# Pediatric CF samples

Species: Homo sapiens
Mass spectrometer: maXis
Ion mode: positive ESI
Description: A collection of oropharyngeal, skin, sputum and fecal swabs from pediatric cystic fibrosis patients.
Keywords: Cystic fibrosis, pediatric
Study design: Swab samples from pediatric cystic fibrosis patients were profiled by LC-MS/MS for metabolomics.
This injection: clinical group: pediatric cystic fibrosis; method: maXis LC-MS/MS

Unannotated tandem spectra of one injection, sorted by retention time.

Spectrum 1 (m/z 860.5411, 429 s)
ProductMz	I(rel)
87.0383	2
133.0825	3
163.0726	3
177.1088	2
247.1963	2
248.2053	2
291.2320	2
300.2872	2
351.1965	2
455.2602	2
511.5257	2
701.3796	2
857.5250	2
860.5406	100

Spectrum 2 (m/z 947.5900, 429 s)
ProductMz	I(rel)
134.0842	4
163.0694	3
175.1314	4
247.2033	4
291.2211	4
365.1344	10
589.4095	4
675.7946	5
735.8044	4
915.8774	4
943.6221	7
944.6300	12
945.5787	5
947.5864	100

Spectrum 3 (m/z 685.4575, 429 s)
ProductMz	I(rel)
89.0530	17
133.0814	57
163.0717	32
177.1072	48
199.1229	18
219.1186	17
221.1386	16
305.2408	47
341.2641	30
344.3116	17
362.1254	19
365.1320	26
683.4293	100
685.4643	21

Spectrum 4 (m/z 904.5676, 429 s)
ProductMz	I(rel)
115.0724	4
133.0819	9
175.0920	3
175.1283	3
177.1088	5
365.1360	8
402.3156	4
561.3188	3
572.7501	6
602.7498	4
662.2712	5
692.2813	3
901.5451	3
904.5690	100

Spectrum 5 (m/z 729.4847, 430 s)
ProductMz	I(rel)
133.0823	16
161.1127	5
177.1136	6
221.1319	11
235.1286	5
261.2156	9
305.2440	11
365.1391	8
382.1162	5
383.1128	18
389.2642	5
397.2384	7
727.4593	100
729.4808	10

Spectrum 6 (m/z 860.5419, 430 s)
ProductMz	I(rel)
133.0826	5
175.0959	3
292.2355	3
365.1295	6
427.2336	3
515.1647	6
529.7269	4
545.7525	3
551.7573	3
589.2497	4
619.2422	3
856.5768	5
858.5439	3
860.5384	100

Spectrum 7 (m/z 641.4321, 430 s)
ProductMz	I(rel)
131.0640	15
133.0825	74
163.0766	41
177.1106	43
188.0992	15
221.1347	26
261.2189	20
265.1589	17
297.2029	14
305.2467	52
365.1328	48
632.9107	16
639.4075	100
639.8971	17

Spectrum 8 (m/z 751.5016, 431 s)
ProductMz	I(rel)
131.0670	12
133.0820	46
175.0927	18
177.1091	39
199.1200	11
291.2264	15
305.2417	17
335.2602	12
349.2755	11
365.1402	21
411.1257	100
412.1339	14
413.1283	19
749.4962	41

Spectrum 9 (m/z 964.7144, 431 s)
ProductMz	I(rel)
117.0870	87
133.0841	42
159.1350	21
163.0715	20
175.1281	100
177.1095	43
221.1392	31
233.1672	35
251.1841	17
291.2112	16
407.2975	26
949.6914	24
962.5795	19
964.7120	88

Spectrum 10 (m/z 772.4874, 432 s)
ProductMz	I(rel)
89.0548	5
133.0846	5
134.0825	3
177.1092	5
227.1260	6
365.1327	28
366.1356	6
367.1399	3
427.1035	29
428.1070	12
432.2166	4
445.1140	13
446.1135	5
772.4897	100

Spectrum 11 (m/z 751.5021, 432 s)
ProductMz	I(rel)
133.0811	48
175.0923	20
177.1087	20
283.1724	16
291.2314	21
305.2418	20
365.1328	27
366.1360	20
409.1606	100
410.1639	18
411.1273	55
412.1281	19
747.5612	33
749.4943	44

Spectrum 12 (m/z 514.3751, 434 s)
ProductMz	I(rel)
133.0822	100
144.0723	15
163.0703	45
175.0930	15
177.1076	63
221.1377	22
301.1077	26
327.1993	32
362.1259	38
363.1252	17
399.1105	26
495.3853	12
503.1349	37
504.1392	15

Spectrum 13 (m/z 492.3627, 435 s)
ProductMz	I(rel)
89.0543	48
111.1019	15
117.0879	17
127.1462	19
131.0663	16
133.0827	86
147.0802	16
163.0744	33
175.0925	18
177.1093	100
178.1100	15
221.1358	19
283.1746	29
315.2816	16

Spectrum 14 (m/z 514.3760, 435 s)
ProductMz	I(rel)
89.0572	14
105.0291	14
117.0898	14
131.0679	13
133.0818	100
155.0968	15
163.0738	21
177.1086	84
239.1501	17
283.1715	17
301.1102	14
309.1865	14
362.1263	39
503.1380	24

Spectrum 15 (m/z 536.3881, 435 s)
ProductMz	I(rel)
89.0565	13
105.0308	20
133.0824	100
155.0940	16
163.0719	51
177.1089	95
221.1351	42
239.1448	12
309.1879	20
333.1877	14
362.1232	49
503.1347	21
504.1353	22
521.1436	15

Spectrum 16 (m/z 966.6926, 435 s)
ProductMz	I(rel)
89.0555	27
117.0868	22
133.0822	35
161.1141	13
175.1252	13
177.1087	48
271.2602	16
291.2184	15
315.2843	21
459.2415	15
949.6686	16
950.6966	12
964.7060	17
966.6932	100

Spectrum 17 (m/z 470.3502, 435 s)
ProductMz	I(rel)
87.0389	14
89.0568	35
133.0815	100
163.0706	25
177.1081	95
199.1250	17
221.1353	42
239.1413	15
240.0993	13
251.0536	14
283.1699	23
284.0952	17
375.2021	16
411.1244	22

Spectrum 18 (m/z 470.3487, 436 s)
ProductMz	I(rel)
87.0409	14
89.0549	36
133.0815	100
151.0979	10
177.1094	81
219.1245	14
221.1363	20
240.1052	9
261.1163	13
283.1725	18
309.1902	10
331.1791	9
333.1881	13
415.2541	10

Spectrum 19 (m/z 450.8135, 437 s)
ProductMz	I(rel)
85.0951	15
89.0557	24
133.0833	100
149.0540	26
177.1078	47
195.0769	18
239.1051	26
241.2106	39
283.0909	28
283.1696	27
337.2090	20
377.2121	17
415.2521	20
433.1890	50

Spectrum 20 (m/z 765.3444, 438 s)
ProductMz	I(rel)
365.1339	100
366.1381	21
367.1401	3
423.1977	39
424.1993	7

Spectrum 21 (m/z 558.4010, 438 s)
ProductMz	I(rel)
89.0551	12
131.0670	10
133.0826	42
149.0566	97
155.0933	11
163.0723	100
177.1099	39
193.0829	29
221.1368	16
265.1657	9
283.1688	10
307.1210	12
333.1858	11
365.1550	46

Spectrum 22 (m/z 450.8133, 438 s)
ProductMz	I(rel)
89.0564	55
133.0837	100
146.0894	19
149.0565	73
150.0589	22
177.1081	77
221.1382	30
233.0756	21
241.2143	22
283.0912	59
284.0998	19
415.1785	20
433.1885	33
449.2818	20

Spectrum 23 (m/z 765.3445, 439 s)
ProductMz	I(rel)
133.0827	2
291.2309	2
365.1341	100
366.1356	22
367.1393	4
423.1972	43
424.2012	7

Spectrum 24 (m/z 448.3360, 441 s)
ProductMz	I(rel)
89.0558	18
105.0302	27
133.0814	52
149.0566	100
150.0585	14
163.0750	12
177.1095	22
193.0832	10
195.0751	8
221.1348	8
283.0929	11
283.1743	9
331.1752	8
333.1868	9

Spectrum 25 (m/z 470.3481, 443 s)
ProductMz	I(rel)
89.0539	15
124.0771	10
133.0825	100
134.0845	6
149.0559	8
175.0910	10
177.1098	37
221.1338	9
261.1099	8
265.1595	8
283.1705	11
289.1670	7
333.1853	8
377.2127	9

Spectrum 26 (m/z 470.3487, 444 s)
ProductMz	I(rel)
87.0374	10
89.0542	28
131.0646	10
133.0826	100
177.1102	54
221.1361	27
227.2337	10
239.1408	11
265.1625	12
283.1776	18
289.1572	16
333.1918	15
371.2181	10
377.2081	17

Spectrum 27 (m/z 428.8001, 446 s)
ProductMz	I(rel)
89.0560	31
133.0826	100
149.0581	13
163.0758	15
177.1079	38
221.1338	22
239.1235	15
265.1589	14
283.1767	21
309.2746	14
333.1846	22
400.2760	16
411.3538	15
419.2166	13

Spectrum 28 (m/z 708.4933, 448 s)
ProductMz	I(rel)
365.1348	27
366.1376	9
708.4939	100

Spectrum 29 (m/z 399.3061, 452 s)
ProductMz	I(rel)
105.0291	2
123.0029	13
141.0142	22
145.0132	2
150.9990	11
152.0017	1
163.0728	1
169.0092	12
170.0144	1
187.0199	6
197.0068	2
197.0780	1
397.2906	5
399.3059	100

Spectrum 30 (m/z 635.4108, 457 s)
ProductMz	I(rel)
128.0674	2
152.0154	1
184.0706	2
319.2243	2
321.2376	2
337.1034	15
338.1096	3
513.3677	2
591.3774	3
632.4220	4
633.2907	2
633.3568	3
633.4194	30
635.4120	100
